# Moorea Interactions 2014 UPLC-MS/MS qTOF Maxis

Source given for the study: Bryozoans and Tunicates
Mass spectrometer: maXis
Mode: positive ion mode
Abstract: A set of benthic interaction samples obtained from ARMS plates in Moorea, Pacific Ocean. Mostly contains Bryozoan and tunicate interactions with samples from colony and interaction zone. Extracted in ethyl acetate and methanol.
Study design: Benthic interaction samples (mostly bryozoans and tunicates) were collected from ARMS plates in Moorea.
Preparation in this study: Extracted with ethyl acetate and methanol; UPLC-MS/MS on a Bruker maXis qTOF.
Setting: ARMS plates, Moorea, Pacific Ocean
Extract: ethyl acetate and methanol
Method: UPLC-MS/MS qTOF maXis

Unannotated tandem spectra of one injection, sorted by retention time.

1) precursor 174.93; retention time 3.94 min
<mass_to_charge>54.87 85.13 132.04 134.45 138.91 139.91 140.92 156.92 158.92 164.94</mass_to_charge>
<relInt>447 398 398 430 641 414 422 975 999 495</relInt>

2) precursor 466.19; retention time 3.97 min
<mass_to_charge>52.18 162.59 224.02 243.13 302.12 320.18 331.15 337.19 362.09 412.19</mass_to_charge>
<relInt>555 564 583 509 527 509 546 999 481 537</relInt>

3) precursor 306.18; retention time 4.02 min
<mass_to_charge>102.08 124.94 132.06 198.37 214.85 221.83 231.89 237.01 244.16 245.16</mass_to_charge>
<relInt>577 655 955 599 555 588 533 577 999 788</relInt>

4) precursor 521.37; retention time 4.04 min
<mass_to_charge>341.29 368.37 387.74 442.36 449.25 480.38 480.85 489.36 498.34 507.35</mass_to_charge>
<relInt>401 401 360 639 374 455 367 374 999 374</relInt>

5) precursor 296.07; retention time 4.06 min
<mass_to_charge>111.21 111.33 119.06 168.13 174.94 195.86 240.37 246.85 257.92 279.01</mass_to_charge>
<relInt>335 350 442 999 385 350 371 364 385 421</relInt>

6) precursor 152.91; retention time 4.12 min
<mass_to_charge>97.91 116.90 116.93 134.91 138.92 145.96 152.91</mass_to_charge>
<relInt>617 446 531 999 383 308 468</relInt>

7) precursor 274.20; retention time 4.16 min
<mass_to_charge>168.04 168.88 171.07 212.86 216.89 220.06 223.10 234.88 243.86 274.20</mass_to_charge>
<relInt>467 418 532 672 999 459 459 901 475 491</relInt>

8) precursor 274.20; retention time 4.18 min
<mass_to_charge>103.68 119.06 128.02 180.87 198.88 200.02 213.88 216.88 225.84 234.89</mass_to_charge>
<relInt>522 567 450 459 999 450 504 621 486 693</relInt>

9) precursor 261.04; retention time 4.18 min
<mass_to_charge>143.96 171.86 172.92 187.87 205.07 221.55 227.03 234.44 244.86 254.89</mass_to_charge>
<relInt>522 688 611 710 999 533 544 611 621 611</relInt>

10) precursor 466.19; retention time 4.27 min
<mass_to_charge>119.05 158.04 209.08 213.10 227.12 242.10 319.15 337.16 338.16 412.17</mass_to_charge>
<relInt>344 492 373 354 401 301 516 445 454 999</relInt>

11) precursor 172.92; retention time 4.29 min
<mass_to_charge>64.70 84.28 116.90 120.93 134.91 138.91 139.91 152.91 156.92 172.92</mass_to_charge>
<relInt>408 277 999 328 715 284 306 284 635 846</relInt>

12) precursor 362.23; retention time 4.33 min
<mass_to_charge>112.14 230.87 235.96 259.87 261.84 278.93 281.84 298.30 300.21 343.08</mass_to_charge>
<relInt>449 483 483 390 483 381 491 440 999 406</relInt>
